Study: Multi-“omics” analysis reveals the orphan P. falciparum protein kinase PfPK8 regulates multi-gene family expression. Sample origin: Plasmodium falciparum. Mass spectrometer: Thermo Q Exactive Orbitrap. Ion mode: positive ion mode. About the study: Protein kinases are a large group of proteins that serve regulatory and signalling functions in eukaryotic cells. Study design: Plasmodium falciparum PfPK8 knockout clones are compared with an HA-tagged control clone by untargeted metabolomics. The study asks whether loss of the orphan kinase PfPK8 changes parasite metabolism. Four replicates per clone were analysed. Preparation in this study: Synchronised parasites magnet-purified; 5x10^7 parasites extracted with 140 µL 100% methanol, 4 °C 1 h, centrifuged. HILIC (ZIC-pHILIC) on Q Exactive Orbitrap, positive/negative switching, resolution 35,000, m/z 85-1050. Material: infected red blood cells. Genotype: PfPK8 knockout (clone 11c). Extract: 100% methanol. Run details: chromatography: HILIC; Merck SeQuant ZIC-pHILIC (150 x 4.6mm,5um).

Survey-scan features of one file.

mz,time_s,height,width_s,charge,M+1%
654.113,268,2.8e6,11,-,-
651.412,268,2.5e6,15,-,-
651.300,268,2.2e6,13,-,-
695.438,268,1.9e6,15,-,-
623.193,268,1.9e6,12,-,-
672.125,268,1.7e6,8,-,-
663.218,268,1.6e6,11,-,-
660.417,268,1.5e6,5,-,-
662.919,268,2.8e6,24,-,-
666.199,268,2.6e6,10,-,-
632.401,268,2.2e6,8,-,-
658.717,268,2.0e6,7,-,-
645.609,268,1.8e6,7,-,-
680.330,268,1.7e6,12,2,84
617.059,268,1.7e6,6,-,-
702.546,268,1.7e6,10,-,-
689.434,268,1.6e6,10,-,-
614.590,268,1.4e6,20,-,-
710.448,268,1.4e6,10,-,-
685.031,269,2.6e6,10,-,-
645.509,269,2.1e6,16,-,-
627.599,269,2.1e6,20,-,-
623.293,269,1.7e6,8,-,-
649.809,270,3.0e6,8,-,-
662.819,270,2.4e6,17,-,-
663.019,270,2.3e6,14,-,-
646.520,270,2.2e6,10,-,-
640.806,270,2.0e6,13,2,62
636.604,270,2.0e6,13,-,-
640.705,270,1.9e6,9,-,-
667.521,270,1.9e6,6,-,-
700.441,270,1.9e6,10,-,-
658.818,270,1.6e6,7,-,-
671.823,271,3.5e6,7,-,-
87.624,271,3.3e6,8,-,-
632.304,271,3.0e6,8,-,-
658.514,271,2.5e6,27,-,-
695.661,271,2.4e6,9,-,-
671.623,271,2.3e6,8,-,-
658.416,271,2.3e6,14,-,-
685.877,271,2.1e6,7,-,-
624.396,271,1.6e6,7,-,-
684.931,271,1.6e6,5,-,-
739.352,271,1.5e6,7,-,-
641.852,271,1.4e6,4,-,-
693.836,271,1.4e6,5,-,-
680.987,272,2.0e6,8,-,-
671.202,272,1.9e6,14,-,-
662.718,272,1.5e6,13,-,-
710.335,272,1.4e6,11,-,-
658.615,273,2.9e6,6,-,-
760.439,273,2.3e6,21,-,-
671.923,273,2.1e6,7,-,-
690.768,273,1.7e6,5,-,-
610.087,273,1.5e6,17,-,-
702.943,274,1.4e6,4,-,-
632.202,275,2.4e6,15,-,-
618.893,275,1.6e6,6,-,-
660.235,275,1.4e6,7,-,-
87.624,276,3.1e6,6,-,-
656.526,276,2.2e6,5,-,-
665.977,277,2.3e6,5,-,-
628.398,277,2.0e6,5,-,-
676.030,277,1.6e6,9,-,-
667.220,277,1.5e6,4,-,-
658.717,277,1.5e6,4,-,-
641.207,277,1.5e6,10,-,-
522.355,280,4.0e6,15,1,38
632.001,280,2.6e6,4,-,-
189.112,280,1.5e6,8,-,-
524.371,281,2.1e6,17,1,36
636.302,281,1.3e6,6,2,58
480.345,283,1.8e6,14,-,-
520.339,283,1.4e6,13,-,-
661.198,283,1.4e6,5,-,-
496.340,285,4.3e6,11,1,37
482.360,285,1.7e6,7,-,-
649.810,285,1.5e6,6,-,-
466.329,286,2.3e6,10,-,-
656.415,286,2.1e6,6,-,-
413.288,287,3.0e6,6,2,45
679.511,288,4.0e7,6,1,41
696.538,288,4.5e6,7,1,34
485.332,288,2.2e6,6,-,-
244.154,288,1.7e6,4,-,-
412.797,288,1.5e6,6,-,-
680.633,288,1.4e6,4,-,-
456.245,288,1.4e6,5,-,-
340.259,289,9.2e7,6,2,40
453.343,289,5.0e7,7,1,27
373.233,289,4.6e7,6,1,23
476.250,289,1.4e7,7,1,26
530.282,289,1.3e7,6,1,25
470.370,289,9.7e6,6,1,25
372.249,289,7.9e6,6,-,-
636.336,289,5.0e6,6,-,-
453.845,289,4.7e6,7,-,-
599.400,289,2.7e6,6,-,-
243.170,289,2.3e6,7,-,-
300.203,289,2.3e6,7,-,-
358.233,289,2.3e6,5,-,-
299.220,289,2.0e6,6,-,-
276.728,289,1.9e6,7,2,43
549.749,289,1.6e6,6,-,-
356.254,289,1.4e6,5,-,-
393.223,289,1.4e6,6,-,-
500.270,289,1.4e6,6,-,-
227.175,290,6.5e6,15,-,-
371.265,290,4.2e6,9,1,19
87.624,290,4.0e6,23,-,-
87.735,290,1.9e6,34,-,-
87.176,290,1.5e6,16,-,-
338.342,294,1.6e6,26,-,-
359.315,296,8.9e6,66,1,24
259.165,296,4.4e6,17,1,16
313.273,296,3.5e6,65,-,-
634.540,296,3.0e6,67,-,-
284.295,296,2.1e6,67,-,-
283.283,296,1.7e6,68,-,-
128.070,296,1.5e6,66,-,-
256.263,296,2.1e6,68,-,-
348.311,297,1.7e7,54,1,21
376.342,297,1.6e7,66,1,27
331.284,297,1.2e7,54,1,19
341.305,297,3.0e6,60,-,-
282.279,298,8.2e6,67,-,-
414.234,298,1.7e6,16,1,25
776.611,303,3.0e6,130,-,-
610.540,303,2.9e6,70,-,-
87.400,303,2.6e6,6,-,-
641.590,303,2.4e6,97,1,30
660.556,304,1.5e6,72,-,-
613.559,306,3.1e6,77,-,-
639.575,306,3.1e6,78,-,-
635.543,306,1.5e6,56,-,-
636.556,307,4.0e6,74,-,-
612.556,309,7.9e6,77,-,-
212.095,309,5.7e6,106,-,-
760.470,314,1.4e6,11,-,-
637.559,317,1.9e6,68,-,-
145.097,317,1.6e6,34,-,-
343.197,318,2.0e6,38,-,-
118.086,318,1.5e6,103,-,-
790.623,319,1.1e7,156,-,-
87.400,319,2.7e6,17,-,-
791.628,330,2.4e6,162,-,-
87.400,330,2.3e6,17,-,-
760.703,333,1.3e6,8,-,-
638.571,340,6.7e6,91,-,-
640.586,340,5.6e6,105,-,-
87.624,340,4.0e6,44,-,-
87.400,340,2.4e6,33,-,-
87.735,340,2.0e6,30,-,-
87.624,353,3.5e6,31,-,-
87.735,360,1.4e6,12,-,-
417.198,382,2.7e6,49,1,23
87.624,382,2.4e6,30,-,-
874.785,411,1.4e6,84,1,54
876.800,416,1.4e6,88,-,-
790.557,425,1.4e6,69,-,-
815.698,453,1.0e7,45,-,-
817.707,453,1.4e6,41,-,-
813.684,457,1.5e7,33,-,-
816.703,457,4.9e6,41,-,-
814.688,460,8.0e6,33,-,-
787.668,460,4.0e6,30,1,35
731.606,460,3.4e6,12,1,44
401.264,460,3.1e6,71,1,23
215.175,460,2.8e6,22,-,-
811.668,460,2.7e6,30,1,59
785.653,460,1.9e6,22,1,31
122.096,463,1.7e6,17,-,-
703.574,464,3.1e7,9,1,44
675.543,464,2.7e6,8,1,40
689.559,464,2.6e6,9,1,48
701.559,464,2.3e6,9,1,51
243.170,465,5.4e6,8,1,12
441.343,465,4.5e6,6,1,19
216.159,465,3.9e6,6,-,-
230.248,465,1.6e6,7,1,13
387.249,466,7.8e7,6,1,22
522.355,466,3.1e6,6,1,23
329.244,466,2.2e6,6,-,-
355.063,466,2.0e6,6,1,16
480.345,466,1.9e6,7,1,23
470.370,466,5.6e7,5,1,28
454.294,466,2.9e6,5,-,-
613.416,466,2.8e6,5,1,27
480.308,466,2.5e6,5,1,19
442.325,466,2.0e6,6,-,-
482.324,466,1.8e6,5,1,27
466.328,466,1.8e6,5,-,-
601.334,466,1.6e6,5,-,-
453.343,467,3.1e8,5,1,27
679.511,467,2.5e8,5,1,40
696.538,467,2.6e7,5,1,43
469.338,467,3.6e6,7,-,-
298.347,467,3.0e6,7,1,23
701.494,467,2.8e6,4,1,43
905.676,467,2.7e6,4,1,28
